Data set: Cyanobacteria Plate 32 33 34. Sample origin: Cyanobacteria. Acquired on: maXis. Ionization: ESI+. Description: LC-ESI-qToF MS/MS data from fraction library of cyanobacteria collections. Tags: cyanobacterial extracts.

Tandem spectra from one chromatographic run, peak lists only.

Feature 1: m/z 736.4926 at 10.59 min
736.491: 100
732.735: 53
734.834: 50
734.507: 43
733.242: 35
665.446: 32
549.362: 31
732.994: 30
375.233: 28
505.334: 27
709.469: 27
607.401: 27
621.422: 24
447.288: 23
161.115: 23
175.132: 22
491.318: 22
652.433: 22
637.415: 22
117.093: 21
666.453: 20
389.253: 20
563.375: 19
651.434: 19
593.378: 19
721.466: 19
157.121: 18
489.322: 18
353.247: 17
729.162: 17
103.075: 17
535.341: 17
723.486: 16
433.282: 16
732.485: 16
733.984: 16

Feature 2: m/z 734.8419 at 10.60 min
732.990: 100
732.740: 65
732.488: 59
733.245: 44
161.118: 36
621.418: 36
734.844: 36
731.500: 31
709.470: 30
175.134: 28
607.406: 28
491.320: 27
665.442: 26
433.276: 24
447.292: 24
651.424: 24
389.252: 23
731.752: 21
549.362: 20
115.074: 19
563.370: 19
505.335: 18
593.382: 18
475.306: 18
637.416: 18
117.091: 16
723.486: 16
594.388: 15
732.853: 15
179.114: 14
219.162: 14
731.265: 13
390.258: 13
724.484: 13
186.121: 13
608.403: 13

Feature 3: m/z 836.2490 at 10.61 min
836.249: 100
833.560: 53
833.890: 52
117.093: 50
834.594: 48
665.442: 43
175.133: 43
679.456: 39
505.335: 37
563.375: 37
447.292: 36
723.483: 35
834.225: 31
173.117: 29
834.253: 29
433.276: 28
621.414: 27
607.405: 25
157.122: 25
735.482: 23
389.252: 23
313.197: 22
233.175: 21
157.104: 21
299.186: 21
833.220: 20
103.076: 19
491.318: 19
737.502: 18
832.899: 18
781.530: 18
115.076: 17
767.507: 17
666.449: 16
795.543: 16
549.360: 16

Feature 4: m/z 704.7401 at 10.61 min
702.474: 100
702.801: 66
702.135: 62
665.446: 53
607.402: 52
505.333: 52
549.358: 51
491.320: 50
447.294: 45
651.430: 43
563.374: 42
433.273: 41
157.104: 40
117.091: 38
704.744: 38
179.116: 36
701.715: 35
679.460: 33
703.134: 33
593.392: 31
173.119: 31
695.455: 30
446.284: 29
186.123: 28
375.234: 26
175.132: 26
475.305: 25
535.345: 25
671.442: 25
215.145: 25
666.444: 25
506.338: 24
389.252: 24
550.354: 24
637.414: 23
621.417: 23

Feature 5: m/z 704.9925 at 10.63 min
607.402: 100
505.334: 81
651.430: 74
702.473: 73
389.253: 67
665.441: 64
563.376: 60
175.133: 58
621.414: 58
491.322: 56
433.276: 53
549.359: 53
117.091: 53
535.346: 51
593.385: 49
702.136: 49
447.292: 42
637.411: 41
331.208: 41
652.431: 36
695.453: 36
702.805: 36
233.178: 30
424.262: 30
701.973: 30
504.319: 28
705.000: 28
482.315: 27
666.444: 27
375.238: 27
701.724: 27
101.059: 27
679.464: 27
419.262: 27
402.255: 27
477.301: 26

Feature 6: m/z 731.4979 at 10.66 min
549.360: 100
607.403: 85
665.443: 83
731.499: 72
651.424: 69
593.386: 65
491.322: 64
505.334: 64
175.133: 57
447.292: 56
563.373: 55
709.474: 55
695.453: 52
621.421: 49
433.275: 47
115.075: 39
375.234: 39
723.487: 38
535.349: 36
117.091: 36
504.321: 36
637.410: 32
710.474: 32
277.203: 32
619.392: 31
389.251: 31
608.407: 31
161.118: 31
173.119: 30
288.192: 29
147.102: 29
547.342: 29
726.506: 29
219.157: 29
728.735: 28
482.316: 28

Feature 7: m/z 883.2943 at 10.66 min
883.293: 100
117.092: 84
175.133: 71
563.375: 68
447.294: 67
665.443: 54
781.527: 47
549.362: 47
709.470: 46
233.175: 46
389.253: 45
115.075: 42
723.487: 41
505.333: 41
767.512: 39
433.277: 38
607.404: 38
621.419: 38
825.548: 38
491.317: 37
161.117: 36
737.504: 35
880.607: 33
679.455: 32
593.385: 30
839.569: 30
879.599: 27
782.527: 27
651.425: 27
724.489: 27
881.617: 26
186.123: 25
157.103: 25
879.273: 25
666.453: 24
879.933: 24

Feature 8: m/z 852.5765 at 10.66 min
852.577: 100
850.919: 51
850.591: 35
175.131: 32
505.337: 23
849.605: 18
173.118: 18
709.466: 17
117.093: 17
157.123: 17
665.442: 16
447.294: 16
795.538: 16
724.482: 16
233.171: 15
737.496: 15
607.400: 13
849.960: 13
563.376: 13
115.075: 12
331.212: 12
353.245: 12
723.485: 12
433.278: 11
679.466: 11
157.103: 11
621.418: 11
767.505: 11
849.945: 11
738.504: 10
103.074: 10
491.320: 10
549.361: 10
593.393: 10
781.527: 10
332.211: 9

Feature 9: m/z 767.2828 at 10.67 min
491.316: 100
665.441: 95
173.117: 91
695.452: 74
161.116: 74
607.402: 70
505.336: 70
549.361: 69
651.423: 66
763.524: 66
637.412: 64
433.276: 63
535.343: 60
447.292: 60
709.470: 59
179.115: 58
767.288: 58
739.480: 55
175.134: 54
389.249: 54
117.093: 52
375.234: 50
753.495: 50
679.451: 46
233.174: 43
723.491: 42
519.334: 42
621.420: 42
593.384: 42
594.396: 42
475.302: 41

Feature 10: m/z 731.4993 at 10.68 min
731.500: 100
607.401: 58
549.364: 56
665.443: 50
593.384: 47
651.431: 47
505.333: 43
433.278: 42
729.495: 39
389.248: 38
175.133: 35
563.375: 34
726.005: 32
161.117: 31
535.344: 30
117.091: 30
709.471: 29
173.116: 29
727.497: 29
723.487: 28
637.418: 27
447.292: 26
179.117: 26
710.475: 26
424.274: 25
621.411: 24
608.404: 24
491.318: 24
619.416: 22
729.238: 20
233.177: 20
726.981: 20
502.827: 19
506.339: 19

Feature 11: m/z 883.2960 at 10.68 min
883.298: 100
175.134: 65
607.404: 59
621.417: 46
447.293: 43
781.533: 42
665.443: 41
117.091: 39
563.375: 37
679.457: 37
491.321: 34
549.359: 34
505.336: 33
723.487: 33
825.554: 31
709.475: 30
219.160: 30
651.431: 28
157.103: 27
173.118: 26
879.607: 26
389.252: 25
161.119: 24
878.949: 24
233.176: 23
433.282: 23
115.075: 23
879.957: 22
879.270: 22
839.569: 21
826.556: 20
179.117: 20
652.436: 20
186.124: 19
97.066: 19
877.953: 19

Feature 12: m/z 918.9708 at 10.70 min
918.971: 100
665.446: 41
917.314: 41
115.076: 37
117.092: 35
916.981: 33
723.485: 26
505.336: 25
491.320: 25
607.407: 24
175.134: 24
173.118: 23
709.469: 22
219.159: 22
161.118: 21
916.614: 20
433.276: 20
839.575: 19
781.535: 19
593.388: 18
608.408: 18
549.364: 18
651.427: 17
563.376: 17
825.554: 16
447.296: 15
666.451: 14
186.127: 14
208.137: 14
233.174: 14
375.238: 14
103.076: 14
915.634: 13
710.471: 13
550.361: 12
916.276: 12

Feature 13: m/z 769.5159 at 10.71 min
769.516: 100
161.117: 23
117.092: 19
593.384: 19
607.397: 19
447.295: 17
767.777: 17
665.442: 16
563.376: 16
709.467: 15
491.321: 14
375.236: 14
766.781: 13
549.359: 13
651.428: 12
767.519: 12
244.164: 12
663.427: 12
433.280: 11
579.366: 11
219.158: 10
767.035: 10
477.308: 10
535.345: 10
389.253: 9
103.074: 9
767.280: 9
763.519: 9
175.132: 8
173.119: 8
448.299: 8
666.453: 8
115.076: 8
550.365: 8
147.101: 8
608.404: 8

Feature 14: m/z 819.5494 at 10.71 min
819.547: 100
591.498: 98
817.519: 87
817.899: 50
233.174: 50
592.497: 50
817.231: 48
117.092: 42
816.796: 40
621.417: 38
679.457: 31
723.484: 30
447.288: 30
563.374: 30
219.160: 29
651.422: 29
709.483: 29
549.364: 27
535.349: 26
593.393: 25
665.439: 25
622.432: 24
797.518: 24
724.486: 24
433.277: 24
103.076: 24
175.134: 23
313.195: 23
767.506: 22
491.317: 22
477.312: 22
605.389: 22
816.893: 21
503.321: 21
482.318: 20
694.453: 19

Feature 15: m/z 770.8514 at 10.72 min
769.264: 100
768.523: 67
769.015: 59
770.854: 57
768.271: 49
709.471: 36
769.199: 31
768.027: 28
767.525: 25
768.864: 23
607.406: 23
723.487: 23
695.455: 22
505.334: 22
549.361: 20
651.429: 19
535.345: 19
433.278: 18
665.449: 17
117.091: 16
233.176: 16
608.406: 15
621.418: 15
491.324: 15
115.075: 15
173.117: 14
208.139: 14
175.135: 14
447.294: 14
753.492: 13
593.388: 13
161.116: 13
568.872: 13
663.438: 12
477.304: 12
735.484: 12

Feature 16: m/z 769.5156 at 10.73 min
769.516: 100
549.361: 31
175.130: 27
767.771: 26
607.406: 26
651.426: 24
709.471: 22
491.317: 21
665.446: 21
767.032: 19
753.496: 19
767.520: 18
593.383: 18
117.093: 16
535.344: 15
621.413: 14
233.176: 14
447.292: 13
563.382: 13
179.119: 12
219.160: 12
161.116: 11
695.456: 11
550.365: 11
637.414: 11
766.782: 11
173.117: 11
723.486: 10
767.285: 10
205.144: 10
763.772: 10
505.334: 10
115.075: 9
389.251: 9
448.298: 9
737.502: 9

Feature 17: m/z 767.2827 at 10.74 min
651.426: 100
175.133: 93
665.440: 83
695.458: 75
593.386: 68
607.404: 68
491.317: 66
433.277: 62
563.376: 61
389.252: 57
723.496: 55
117.091: 54
709.471: 53
753.496: 52
161.116: 50
115.075: 48
505.331: 48
767.288: 48
233.173: 46
549.365: 46
219.161: 40
764.020: 40
173.119: 39
561.359: 39
147.104: 38
201.128: 37
637.412: 36
763.034: 36
375.236: 36
535.343: 36
666.447: 36
579.373: 35

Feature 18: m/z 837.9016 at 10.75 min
837.902: 100
836.251: 64
835.914: 37
563.374: 24
447.296: 20
621.419: 18
723.485: 17
175.134: 17
505.335: 16
549.363: 15
737.497: 15
117.092: 15
724.484: 14
115.076: 14
679.458: 14
834.596: 14
665.444: 13
607.400: 11
834.935: 11
781.530: 10
795.540: 10
564.382: 10
835.265: 9
677.443: 9
619.405: 9
433.277: 9
389.250: 8
608.408: 8
173.119: 8
709.468: 8
680.462: 7
767.518: 7
550.366: 7
491.318: 7
782.536: 7
738.502: 7

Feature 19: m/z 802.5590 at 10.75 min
802.560: 100
549.362: 69
175.134: 60
115.074: 44
593.387: 42
607.404: 42
433.279: 40
117.092: 40
491.322: 39
505.330: 38
723.485: 35
709.468: 34
665.446: 34
621.421: 33
679.454: 33
205.146: 31
563.373: 30
800.903: 30
147.102: 29
219.156: 28
800.557: 28
800.214: 28
143.109: 28
781.521: 26
103.076: 26
799.533: 25
173.119: 24
179.118: 24
739.490: 24
663.431: 24
439.275: 23
231.156: 23
622.426: 23
562.370: 22
797.885: 21
157.122: 21

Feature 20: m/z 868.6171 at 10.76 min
117.091: 100
175.132: 99
161.117: 98
866.927: 93
563.375: 91
868.609: 89
115.075: 80
389.253: 77
621.423: 71
549.360: 67
866.594: 65
679.463: 62
723.490: 60
607.401: 57
233.175: 55
839.571: 54
665.444: 52
491.321: 52
505.340: 47
866.266: 47
173.114: 47
865.602: 47
477.310: 46
864.600: 44
651.429: 44
781.531: 43
605.386: 43
864.941: 39
179.114: 38
865.929: 37
593.384: 36
309.228: 35
724.487: 35
208.136: 35
825.551: 34
157.124: 33

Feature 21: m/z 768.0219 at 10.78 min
768.021: 100
175.133: 44
665.443: 43
607.402: 42
433.277: 40
709.470: 39
765.511: 38
651.422: 35
695.457: 35
593.385: 32
161.118: 31
491.322: 31
505.340: 30
763.762: 30
549.360: 29
763.519: 27
535.349: 27
606.396: 26
762.848: 26
447.293: 26
621.422: 25
173.119: 25
723.487: 24
764.505: 24
219.159: 23
679.462: 22
563.372: 22
619.401: 22
521.329: 21
763.184: 20
271.184: 20
215.146: 20
117.091: 20

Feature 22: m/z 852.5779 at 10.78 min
852.577: 100
850.930: 39
563.380: 32
117.092: 24
491.316: 24
849.605: 23
447.290: 22
665.441: 21
850.611: 21
233.175: 19
549.357: 19
849.287: 19
679.460: 18
175.134: 18
849.944: 18
621.412: 16
219.160: 16
695.454: 15
709.466: 15
839.566: 15
638.420: 15
781.527: 15
723.483: 15
779.505: 15
375.238: 14
608.400: 14
506.337: 14
331.213: 14
161.116: 14
707.453: 14
157.103: 13
840.568: 13
389.253: 13
767.506: 13
536.357: 12
505.337: 12

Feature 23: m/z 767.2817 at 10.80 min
665.443: 100
535.342: 83
549.366: 81
607.400: 79
115.075: 75
505.334: 71
161.117: 68
117.093: 67
593.386: 63
651.428: 62
763.188: 59
219.158: 57
492.316: 57
417.267: 55
695.450: 52
447.293: 51
709.469: 49
233.175: 49
561.359: 46
621.419: 45
497.320: 44
739.474: 43
175.134: 43
491.320: 42
762.787: 42
563.375: 41
201.129: 41
723.486: 40
594.392: 40
389.254: 38
753.494: 38
173.116: 37
652.431: 37

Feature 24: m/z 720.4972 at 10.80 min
161.117: 100
607.406: 94
549.360: 82
563.375: 81
665.447: 67
505.334: 66
720.496: 59
433.282: 57
709.470: 48
491.320: 47
173.117: 47
175.133: 46
621.412: 44
712.813: 43
718.486: 41
666.451: 38
679.462: 37
718.505: 37
677.437: 37
157.122: 36
117.091: 36
157.104: 36
219.158: 36
651.430: 35
714.490: 34
477.296: 32
143.105: 31
453.291: 31
714.836: 30
535.346: 30
115.075: 30
101.078: 29
718.730: 29
339.226: 29
108.085: 29
179.115: 29

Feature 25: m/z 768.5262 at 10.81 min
768.528: 100
433.278: 34
651.427: 32
593.387: 29
709.470: 26
389.254: 25
763.511: 23
723.481: 22
665.440: 22
766.785: 22
621.420: 22
753.492: 22
233.171: 21
563.379: 20
175.134: 19
637.411: 18
535.344: 18
766.523: 18
447.295: 17
695.456: 17
763.195: 17
549.366: 17
607.401: 16
419.266: 16
208.133: 16
201.129: 15
103.074: 15
115.075: 14
117.091: 14
491.319: 14
475.301: 14
608.408: 14
681.437: 14
666.451: 14

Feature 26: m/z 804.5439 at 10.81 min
804.544: 100
802.550: 56
802.894: 54
802.229: 35
801.883: 28
563.379: 28
607.399: 27
161.116: 26
117.092: 25
619.396: 24
186.123: 24
549.361: 23
389.249: 22
665.447: 22
651.430: 21
175.136: 21
179.117: 21
505.336: 20
801.247: 19
695.453: 18
800.571: 18
802.333: 18
115.075: 18
504.334: 17
621.416: 16
491.325: 16
679.455: 16
173.116: 15
201.131: 15
753.498: 15
767.521: 15
448.296: 15
593.383: 14
801.576: 14
795.543: 14
709.470: 14

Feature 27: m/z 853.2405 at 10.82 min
853.246: 100
851.259: 53
851.591: 43
117.091: 27
173.117: 26
447.289: 25
505.331: 24
850.590: 24
549.363: 23
850.930: 21
175.133: 20
851.492: 20
491.323: 19
161.117: 16
433.277: 16
389.253: 16
723.485: 16
535.346: 16
665.442: 15
219.160: 15
607.406: 14
563.376: 14
651.426: 14
754.513: 14
695.451: 13
115.076: 13
103.078: 13
850.479: 13
550.360: 12
679.460: 12
666.454: 12
709.469: 12
781.536: 11
782.522: 11
621.413: 11
215.147: 11

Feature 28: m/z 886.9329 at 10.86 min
886.934: 100
884.946: 57
885.283: 51
884.610: 36
607.402: 17
883.301: 16
505.331: 14
117.092: 14
723.485: 12
447.287: 12
665.444: 11
883.972: 11
679.456: 10
491.319: 9
175.135: 9
157.102: 9
115.074: 8
621.420: 8
389.251: 8
563.378: 8
709.473: 7
549.362: 7
825.552: 7
884.286: 7
767.507: 7
233.174: 7
839.569: 7
666.451: 7
101.059: 6
737.503: 6
879.273: 6
433.279: 6
161.116: 6
652.435: 6
157.121: 6
608.402: 5

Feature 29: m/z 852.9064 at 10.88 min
852.910: 100
851.260: 52
850.932: 51
175.131: 40
607.398: 31
850.600: 25
233.172: 24
679.461: 23
389.242: 22
651.425: 21
117.092: 21
505.333: 19
97.065: 19
637.411: 18
767.516: 18
535.343: 18
173.118: 18
621.415: 18
825.563: 18
563.378: 18
593.385: 17
695.458: 17
549.358: 17
552.503: 17
219.155: 16
477.296: 16
415.273: 16
491.315: 15
157.104: 15
299.185: 15
115.076: 15
205.144: 15
781.522: 15
839.562: 15
723.487: 15
550.360: 15

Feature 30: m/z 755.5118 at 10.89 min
753.548: 100
755.510: 31
117.092: 18
161.116: 17
753.857: 15
665.447: 15
709.473: 15
607.405: 13
175.133: 12
549.361: 11
564.382: 11
491.320: 11
535.340: 11
497.307: 11
215.143: 11
723.481: 10
621.411: 9
695.453: 9
447.293: 9
433.279: 9
651.427: 8
219.160: 8
439.269: 8
593.383: 8
503.318: 8
237.157: 8
389.248: 7
737.500: 7
173.116: 7
179.115: 7
505.333: 7
446.287: 7
677.444: 6
753.010: 6
295.196: 6
525.339: 6

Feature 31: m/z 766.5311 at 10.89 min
709.472: 100
175.133: 67
621.421: 62
665.447: 59
607.403: 56
753.493: 55
161.119: 54
504.331: 53
637.406: 53
505.337: 52
535.345: 51
219.161: 49
549.363: 49
233.174: 49
433.274: 47
695.449: 46
679.458: 45
375.235: 44
447.292: 44
173.115: 43
652.428: 40
766.527: 40
651.435: 39
117.092: 38
723.480: 36
477.303: 36
594.394: 35
593.389: 35
231.160: 34
357.229: 33
737.494: 33
143.108: 32
208.134: 32
179.115: 32
563.374: 31
497.819: 31

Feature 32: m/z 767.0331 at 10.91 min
549.361: 100
695.452: 61
593.385: 60
477.304: 55
219.160: 52
709.469: 49
535.345: 48
723.481: 46
651.429: 46
665.443: 43
447.293: 42
505.330: 42
175.133: 41
767.038: 41
563.372: 38
753.492: 36
621.412: 36
117.090: 33
101.057: 33
490.311: 32
607.397: 32
389.245: 31
763.269: 31
764.533: 30
143.105: 30
161.120: 29
739.474: 29
173.118: 28
652.439: 28
497.311: 28
519.325: 28
579.366: 28
433.275: 27
613.397: 27
417.272: 26
765.521: 26

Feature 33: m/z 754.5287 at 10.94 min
549.359: 100
607.403: 74
433.276: 67
723.487: 64
651.427: 63
709.470: 60
593.388: 59
117.090: 57
665.443: 54
179.118: 53
505.333: 51
389.250: 51
677.441: 51
175.133: 51
491.320: 50
143.107: 50
563.379: 43
157.103: 42
621.415: 41
497.314: 40
637.418: 40
752.751: 35
619.401: 35
504.331: 35
157.125: 35
295.199: 34
173.118: 34
161.119: 33
748.523: 33
115.075: 31
475.307: 30
579.372: 30
695.452: 30

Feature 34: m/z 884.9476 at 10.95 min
884.948: 100
883.295: 40
117.091: 35
563.374: 26
882.959: 22
491.318: 21
593.393: 17
665.446: 16
621.420: 15
505.336: 15
549.357: 14
219.160: 14
607.408: 13
768.508: 13
709.471: 12
651.423: 12
877.622: 12
375.235: 11
679.462: 11
839.572: 11
737.499: 11
723.481: 11
535.345: 11
782.530: 11
724.486: 10
447.293: 10
233.173: 10
781.532: 10
157.101: 10
881.928: 10
205.143: 10
175.133: 9
179.115: 9
851.551: 9
767.512: 9
492.322: 9

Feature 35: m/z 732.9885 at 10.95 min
732.988: 100
549.358: 27
505.335: 18
651.429: 16
433.280: 16
607.404: 16
727.495: 15
535.343: 14
666.453: 14
491.320: 14
723.484: 14
375.236: 14
233.174: 13
731.247: 13
730.506: 13
709.470: 13
695.454: 13
447.292: 13
679.465: 13
175.134: 12
504.329: 12
593.387: 12
563.375: 12
665.443: 12
117.090: 11
468.293: 11
173.117: 11
161.117: 11
730.756: 11
324.220: 11
637.412: 10
482.316: 10
579.373: 10
619.399: 10
727.248: 10
208.139: 10

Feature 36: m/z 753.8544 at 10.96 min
753.852: 100
665.439: 83
651.424: 80
723.491: 74
549.363: 64
709.468: 55
491.317: 54
505.337: 52
389.253: 50
117.091: 49
175.133: 49
535.345: 48
115.074: 47
433.277: 46
607.403: 44
563.379: 41
447.294: 38
161.117: 38
233.173: 37
477.302: 37
561.362: 37
492.321: 34
593.382: 34
263.185: 33
710.476: 32
173.116: 32
608.408: 30
751.508: 29
172.111: 29
724.490: 29
564.387: 27
526.348: 27

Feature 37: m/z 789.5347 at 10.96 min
789.530: 100
787.880: 37
549.361: 32
389.250: 28
175.132: 26
535.339: 25
505.334: 25
491.320: 24
665.445: 22
233.175: 22
621.414: 21
143.108: 21
695.456: 21
115.076: 20
651.429: 20
607.402: 18
637.409: 18
117.090: 18
787.555: 18
205.141: 17
266.178: 17
753.493: 17
787.218: 17
219.156: 17
679.461: 17
723.482: 17
769.779: 16
103.074: 16
161.116: 15
724.503: 15
769.278: 15
433.278: 14
767.509: 14
492.323: 14
447.294: 14
593.389: 14

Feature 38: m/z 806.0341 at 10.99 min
804.211: 100
803.876: 70
803.547: 55
802.563: 47
802.886: 36
806.041: 33
665.443: 33
803.222: 28
803.326: 27
491.320: 26
161.117: 25
173.116: 25
803.034: 22
651.435: 21
593.395: 20
801.881: 20
804.062: 19
447.302: 18
607.401: 17
215.143: 16
621.415: 16
117.091: 16
652.422: 16
781.520: 16
475.305: 16
680.458: 16
115.077: 16
477.306: 16
679.457: 15
118.096: 15
208.137: 15
389.252: 15
375.236: 13
637.409: 13
517.331: 13
549.361: 13

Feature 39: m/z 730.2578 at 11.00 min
447.295: 100
563.374: 97
549.361: 92
607.401: 92
505.332: 91
535.344: 88
730.263: 80
709.470: 76
727.490: 71
665.440: 70
117.091: 69
727.741: 68
433.280: 67
491.317: 66
651.425: 62
723.485: 61
179.114: 57
173.116: 56
579.370: 55
375.234: 53
233.176: 53
424.272: 53
175.133: 51
728.008: 51
727.243: 46
593.392: 45
219.163: 43
477.307: 42
147.102: 40
710.474: 40
143.107: 39
419.262: 38
273.180: 37
410.257: 36
652.433: 35
621.419: 34

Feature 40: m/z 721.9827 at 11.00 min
721.984: 100
607.402: 70
505.335: 68
651.432: 64
117.091: 57
491.319: 51
115.074: 51
665.444: 49
709.474: 45
175.135: 45
433.276: 42
563.378: 41
103.077: 38
482.312: 37
710.475: 37
679.460: 36
447.294: 34
613.401: 34
719.830: 34
259.178: 34
718.971: 34
375.239: 32
506.343: 32
157.104: 31
161.118: 30
233.170: 30
593.392: 30
695.445: 30
715.245: 29
295.195: 29
324.219: 29
237.160: 28
186.122: 27
549.362: 27
608.405: 27
504.325: 27
